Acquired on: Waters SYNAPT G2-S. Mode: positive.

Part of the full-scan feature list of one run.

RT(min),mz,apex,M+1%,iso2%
0.60,104.108,2.2e5,-,-
0.60,130.159,1.5e5,-,-
0.60,202.181,5.9e4,-,-
0.60,384.772,4.9e4,45,-
0.60,321.131,2.4e4,-,-
0.65,381.110,1.7e5,-,-
0.65,430.243,4.9e4,-,-
0.65,526.361,2.9e4,59,-
0.70,583.377,4.0e4,69,-
0.75,105.071,1.7e6,-,-
0.75,119.049,4.3e4,-,-
0.75,503.324,2.6e4,-,-
0.86,381.251,1.3e5,-,-
0.86,365.278,5.0e4,-,-
0.86,240.232,5.0e4,-,-
0.86,343.296,2.4e4,-,-
0.91,230.248,1.5e5,-,-
1.09,409.282,4.0e4,-,-
1.19,722.505,9.1e4,-,-
1.19,258.279,4.2e4,-,-
1.24,634.452,2.0e5,-,-
1.24,678.479,1.1e5,-,-
1.24,520.339,1.0e5,-,-
1.29,546.400,2.6e5,-,-
1.29,590.426,1.5e5,-,-
1.34,502.374,1.8e5,-,-
1.34,458.347,1.1e5,-,-
1.34,441.320,6.5e4,-,-
1.39,397.294,5.2e4,-,-
1.39,271.154,3.0e4,-,-
1.57,496.340,2.3e6,20,-
1.57,518.322,1.6e5,-,-
1.57,426.358,1.5e5,-,-
1.57,534.296,1.3e5,-,-
1.62,402.357,1.0e5,22,-
1.62,104.108,3.9e4,-,-
1.67,522.355,1.4e5,25,5
1.82,186.058,5.5e4,-,-
2.20,428.373,2.9e4,-,-
2.35,524.371,4.6e5,24,-
2.35,430.388,1.7e5,24,-
2.40,400.378,2.4e4,-,-
3.17,661.281,8.6e4,-,-
3.27,284.295,2.6e4,-,-
3.50,269.227,2.7e4,-,-
3.70,623.451,2.5e4,-,-
3.75,341.305,5.4e4,-,-
3.75,593.440,5.2e4,26,-
3.75,725.519,4.3e4,79,-
3.75,571.428,4.1e4,-,-
3.75,645.465,2.4e4,-,-
3.80,747.532,3.4e4,-,-
3.80,549.415,3.2e4,-,-
3.98,637.467,7.0e4,69,-
3.98,571.929,2.5e4,11,-
4.03,659.479,7.1e4,68,-
4.03,681.494,6.9e4,71,-
4.03,703.507,5.5e4,77,-
4.08,615.454,6.7e4,69,-
4.08,593.943,3.5e4,11,-
4.08,748.033,2.7e4,48,-
4.23,368.425,4.4e4,-,-
4.28,413.266,1.5e5,22,-
4.46,312.326,2.6e4,-,-
4.56,385.273,4.2e4,-,-
4.82,441.297,1.2e5,27,-
4.82,217.018,2.9e4,-,-
4.82,455.313,2.4e4,-,-
5.05,457.271,4.9e4,-,-
5.38,366.373,3.9e4,-,-
5.91,337.105,3.4e5,-,-
6.34,365.136,2.4e5,-,-
6.49,261.110,2.7e4,-,-
6.59,338.108,5.3e4,-,-
6.65,804.553,2.4e5,44,11
6.65,842.509,6.1e4,47,17
6.65,826.534,2.9e4,52,-
6.98,366.139,4.8e4,-,-
7.03,830.568,9.4e4,49,15
7.03,868.524,3.0e4,53,-
7.13,762.506,3.6e4,49,-
7.18,780.552,1.2e5,43,11
7.18,818.509,3.1e4,45,21
7.23,599.503,1.5e5,39,-
7.23,655.470,7.4e4,38,-
7.31,730.538,5.7e4,44,12
7.31,804.552,3.0e4,52,-
7.41,625.519,4.1e4,44,-
7.56,756.553,4.7e5,38,8
7.56,794.509,9.5e4,42,15
7.56,778.535,5.3e4,45,-
7.61,806.567,1.2e5,43,11
7.61,844.524,3.1e4,46,24
7.71,780.554,1.8e6,40,7
7.71,818.509,2.9e5,40,14
7.71,802.535,1.8e5,41,10
7.71,184.074,3.3e4,-,-
7.99,782.568,3.1e5,42,10
7.99,820.524,6.5e4,44,17
7.99,804.550,3.8e4,46,-
8.09,575.502,2.4e4,40,-
8.14,601.519,2.1e5,38,-
8.14,714.505,4.2e4,-,-
8.19,369.351,4.4e5,24,-
8.19,764.521,2.3e4,-,-
8.27,738.506,1.0e5,43,-
8.27,597.487,4.6e4,41,12
8.42,756.552,3.2e5,40,9
8.42,794.509,7.0e4,44,16
8.42,778.535,3.8e4,45,-
8.47,744.553,3.4e4,47,-
8.52,764.521,3.1e4,44,-
8.63,806.568,1.8e7,56,17
8.63,828.550,2.5e6,40,8
8.63,844.524,2.0e6,43,14
8.63,785.450,1.1e5,40,15
8.63,769.478,1.0e5,41,11
8.63,896.537,5.0e4,50,-
8.63,808.527,2.8e4,-,-
8.68,184.073,5.3e5,4,-
8.68,782.568,4.7e4,-,-
8.86,832.585,1.2e6,48,10
8.86,870.540,2.3e5,44,17
8.86,854.566,1.4e5,46,11
8.91,703.574,3.2e5,38,8
8.91,725.555,5.8e4,40,-
8.91,741.529,5.7e4,39,16
8.96,651.534,3.5e4,-,-
8.96,706.537,3.3e4,40,-
9.11,735.273,2.5e4,40,54
9.16,605.314,8.2e5,28,5
9.16,708.263,1.4e5,34,47
9.16,567.263,1.4e5,26,-
9.16,417.159,7.5e4,-,-
9.16,623.325,6.9e4,35,-
9.16,665.372,6.1e4,37,-
9.29,732.553,2.1e6,31,6
9.29,770.509,2.3e5,38,14
9.29,754.535,2.3e5,39,9
9.34,764.522,4.5e6,42,8
9.34,623.503,1.6e6,37,6
9.34,786.503,3.0e5,40,9
9.34,802.476,1.3e5,40,17
9.34,836.543,4.1e4,47,15
9.34,313.273,3.9e4,20,-
9.34,808.485,3.4e4,50,-
9.34,824.460,2.5e4,45,-
9.39,782.568,1.2e7,52,10
9.39,804.550,1.4e6,42,9
9.39,820.524,1.4e6,39,12
9.39,184.073,3.6e5,5,-
9.39,761.450,5.5e4,43,16
9.39,745.477,5.1e4,44,-
9.39,621.484,3.1e4,39,-
9.39,872.539,2.9e4,52,-
9.54,808.584,1.5e6,47,9
9.54,846.539,2.5e5,42,-
9.54,830.566,1.8e5,46,-
9.54,812.519,5.2e4,46,-
9.59,790.538,9.7e5,40,8
9.59,649.518,3.7e5,41,13
9.64,627.534,1.8e6,42,8
9.64,683.500,2.3e5,37,13
9.64,341.305,2.2e5,18,-
9.64,909.545,8.8e4,47,14
9.64,667.527,4.2e4,43,-
9.72,834.600,3.1e4,48,15
9.87,758.570,1.5e7,68,18
9.87,780.551,2.8e6,40,-
9.87,796.524,2.3e6,44,12
9.87,184.073,9.7e5,4,-
9.87,758.957,9.4e4,22,-
9.87,721.478,8.9e4,39,10
9.87,737.450,8.8e4,41,15
9.87,848.538,7.4e4,42,12
9.87,597.485,7.0e4,37,-
9.87,759.522,5.2e4,-,-
9.87,125.000,3.0e4,-,-
9.87,86.097,2.7e4,-,-
9.87,864.512,2.3e4,68,29
9.92,577.519,4.0e4,37,-
10.07,784.584,2.5e6,42,8
10.07,822.540,3.6e5,41,14
10.07,806.566,2.5e5,44,-
10.07,820.583,5.5e4,54,-
10.07,603.533,2.9e4,42,-
10.12,740.522,6.8e5,37,8
10.12,599.503,3.1e5,38,7
10.12,313.273,8.5e4,18,-
10.12,762.504,5.3e4,41,-
10.20,1194.817,5.7e4,80,32
10.20,1199.773,3.0e4,-,-
10.35,766.536,2.5e5,43,10
10.35,625.518,1.3e5,38,-
10.35,339.289,3.6e4,20,-
10.35,788.518,2.4e4,46,-
10.40,808.582,1.9e5,49,-
10.40,846.539,5.0e4,45,-
10.40,830.564,2.7e4,48,-
10.61,784.585,6.4e6,44,8
10.61,822.540,8.0e5,41,13
10.61,806.565,6.3e5,43,-
10.61,575.503,1.8e5,33,7
10.61,184.074,8.9e4,-,-
10.61,763.466,3.2e4,44,-
10.61,748.529,3.0e4,41,-
10.61,738.503,2.5e4,43,-
10.68,716.521,2.2e5,38,9
10.68,784.534,3.3e4,-,-
10.73,746.568,7.8e4,44,12
10.84,629.549,1.2e5,42,9
10.84,685.516,3.7e4,44,20
10.89,810.599,2.6e5,47,10
10.89,742.537,1.2e5,42,10
10.89,601.518,8.7e4,39,11
10.89,848.555,5.3e4,51,21
10.89,832.581,3.1e4,52,-
10.89,610.183,2.6e4,56,42
10.89,796.583,2.3e4,51,-
10.94,772.585,2.3e4,51,15
11.22,766.536,4.5e4,46,-
11.22,625.518,2.4e4,44,-
11.37,703.470,2.6e4,44,21
11.47,772.583,6.4e4,44,13
11.47,742.537,2.6e4,48,-
11.57,810.599,3.3e4,51,14
11.70,834.600,2.6e6,46,9
11.70,872.555,3.5e5,46,16
11.70,856.582,2.3e5,47,12
11.70,784.583,7.8e4,47,13
11.70,184.074,2.9e4,-,-
11.75,768.552,2.3e4,-,-
11.85,522.597,7.5e4,39,7
12.05,663.453,1.3e6,38,6
12.05,734.569,6.8e5,38,7
12.05,701.409,3.1e5,37,13
12.05,685.435,2.9e5,38,8
12.05,551.327,2.3e5,31,5
12.05,607.391,1.6e5,38,8
12.05,495.265,1.1e5,30,-
12.05,772.525,1.0e5,39,16
12.05,731.491,6.2e4,48,-
12.05,756.549,5.9e4,40,-
12.05,707.490,4.1e4,58,17
12.05,736.544,2.4e4,54,-
12.38,760.531,4.6e4,-,-
12.38,761.542,3.7e4,-,-
12.43,760.585,1.2e7,53,11
12.43,782.567,2.1e6,37,7
12.43,798.540,1.9e6,34,10
12.43,184.073,4.6e5,4,-
12.43,739.467,7.0e4,42,16
12.43,723.493,6.5e4,39,-
12.43,850.556,5.7e4,43,12
12.43,760.970,2.9e4,37,-
12.54,792.553,7.6e5,40,9
12.54,651.534,2.8e5,40,9
12.54,814.535,4.7e4,49,13
12.66,810.600,1.7e6,46,9
12.66,848.556,2.6e5,45,-
12.66,832.583,1.7e5,45,12
12.66,808.581,4.1e4,49,-
12.72,786.599,4.5e5,42,9
12.72,824.555,6.2e4,46,17
12.77,836.615,7.2e4,50,14
12.97,261.110,2.5e4,-,-
13.25,786.600,7.1e6,46,8
13.25,824.555,7.3e5,41,13
13.25,808.581,6.8e5,38,9
13.25,184.074,1.0e5,-,-
13.25,812.614,5.3e4,49,14
13.25,765.482,3.1e4,44,-
13.25,749.508,2.4e4,47,-
13.40,668.617,5.8e4,44,10
13.45,768.553,1.0e6,43,9
13.45,627.534,4.9e5,-,-
13.45,790.535,2.1e5,-,-
13.45,341.304,1.4e5,-,-
13.50,537.535,3.5e4,37,-
13.50,645.465,2.7e4,64,-
13.50,667.477,2.5e4,68,-
13.50,623.451,2.4e4,30,-
13.58,684.202,1.6e5,60,46
13.58,747.533,3.0e4,79,-
13.58,601.439,2.4e4,61,-
13.63,812.615,2.0e6,44,-
13.63,834.597,4.4e5,44,-
13.63,850.571,2.9e5,-,-
13.63,744.553,2.5e5,40,-
13.63,603.533,2.0e5,37,-
13.63,659.480,7.7e4,68,-
13.63,637.467,7.3e4,66,-
13.63,681.494,7.1e4,69,-
13.63,774.599,6.6e4,44,-
13.63,615.455,6.4e4,66,-
13.63,703.506,6.0e4,73,-
13.63,694.633,5.7e4,46,-
13.63,184.074,5.2e4,-,-
13.63,725.519,4.9e4,68,-
13.63,813.572,2.3e4,-,-
13.68,593.441,5.6e4,58,-
13.68,571.428,3.8e4,59,-
13.68,549.415,2.9e4,58,-
13.73,413.266,1.8e5,22,4
13.78,429.240,5.6e4,25,10
13.78,149.024,3.6e4,-,-
13.83,441.297,1.5e5,26,5
13.83,457.272,4.8e4,27,-
13.83,800.615,3.7e4,50,-
13.83,455.313,2.8e4,33,-
13.88,550.627,6.9e6,33,5
13.88,549.488,6.3e4,40,-
13.88,589.480,5.8e4,39,-
13.88,217.018,4.4e4,-,-
13.88,639.494,3.3e4,-,-
13.88,605.458,2.5e4,37,-
13.93,338.341,6.1e5,20,-
13.93,321.315,3.5e4,25,-
13.93,311.258,3.0e4,20,-
13.93,665.530,2.5e4,41,-
13.93,127.148,2.5e4,-,-
13.98,785.652,4.4e4,-,-
14.06,788.616,1.4e6,37,-
14.06,615.495,1.9e5,36,-
14.06,641.510,1.7e5,38,-
14.06,601.518,1.4e5,37,-
14.06,575.503,1.3e5,35,-
14.06,337.274,1.0e5,-,-
14.06,657.485,1.0e5,40,-
14.06,631.470,9.4e4,40,15
14.06,184.074,4.3e4,-,-
14.06,619.528,3.0e4,-,-
14.06,538.521,2.5e4,38,-
14.11,814.631,7.8e4,48,-
14.11,537.487,5.5e4,-,-
14.11,689.531,2.3e4,47,-
14.16,696.649,1.4e5,42,10
14.16,666.638,3.8e4,45,-
14.16,311.295,3.2e4,22,-
14.16,603.498,2.8e4,-,-
14.21,767.600,8.0e4,47,-
14.21,563.503,3.7e4,39,-
14.21,783.573,2.8e4,-,-
14.26,758.221,3.1e5,70,55
14.31,565.566,3.1e5,33,6
14.31,587.548,1.1e5,38,8
14.31,283.264,4.2e4,20,-
14.31,666.602,3.2e4,47,-
14.41,522.597,1.9e5,36,6
14.41,551.328,4.8e4,41,-
14.47,578.659,1.4e5,38,8
14.47,551.503,1.4e5,39,9
14.47,591.495,5.6e4,35,13
14.47,607.390,4.0e4,46,-
14.47,703.547,3.8e4,51,19
14.54,663.454,3.0e5,42,9
14.54,495.266,6.9e4,30,-
14.54,425.326,4.4e4,28,-
14.54,698.592,4.0e4,44,-
14.59,603.535,5.4e5,34,-
14.59,339.289,4.4e5,17,-
14.59,643.527,4.1e5,36,9
14.59,577.519,2.9e5,35,-
14.59,617.512,2.7e5,35,-
14.59,313.273,1.6e5,18,-
14.59,659.498,1.5e5,39,17
14.59,282.279,9.3e4,17,-
14.59,634.491,3.6e4,-,-
14.59,653.571,2.6e4,-,-
14.64,693.563,6.8e4,41,12
14.64,709.537,2.6e4,45,-
14.70,566.554,7.4e4,37,9
14.70,588.535,5.7e4,38,-
14.70,717.563,3.2e4,46,24
14.70,605.513,3.2e4,35,-
14.70,604.506,2.6e4,-,-
14.70,712.608,2.3e4,47,-
14.75,624.629,6.9e4,43,-
14.75,565.519,4.8e4,40,-
14.75,726.622,2.9e4,47,-
14.75,733.538,2.6e4,46,25
14.80,832.240,4.8e5,75,61
14.80,795.630,5.5e4,50,-
14.80,731.578,3.4e4,45,19
14.80,747.551,3.2e4,49,-
14.90,647.459,1.4e6,36,-
14.90,593.597,3.5e5,34,6
14.90,615.580,1.2e5,42,10
14.90,467.373,3.9e4,30,-
14.90,745.593,3.7e4,44,-
14.90,631.554,3.5e4,-,-
14.90,761.578,3.4e4,47,-
14.90,309.327,3.3e4,-,-
14.90,740.638,3.1e4,48,-
14.95,705.500,2.9e5,43,10
14.95,727.481,3.8e4,58,-
14.95,493.389,3.2e4,34,-
14.95,797.628,3.2e4,44,-
14.95,813.599,2.9e4,53,-
14.95,792.669,2.7e4,54,-
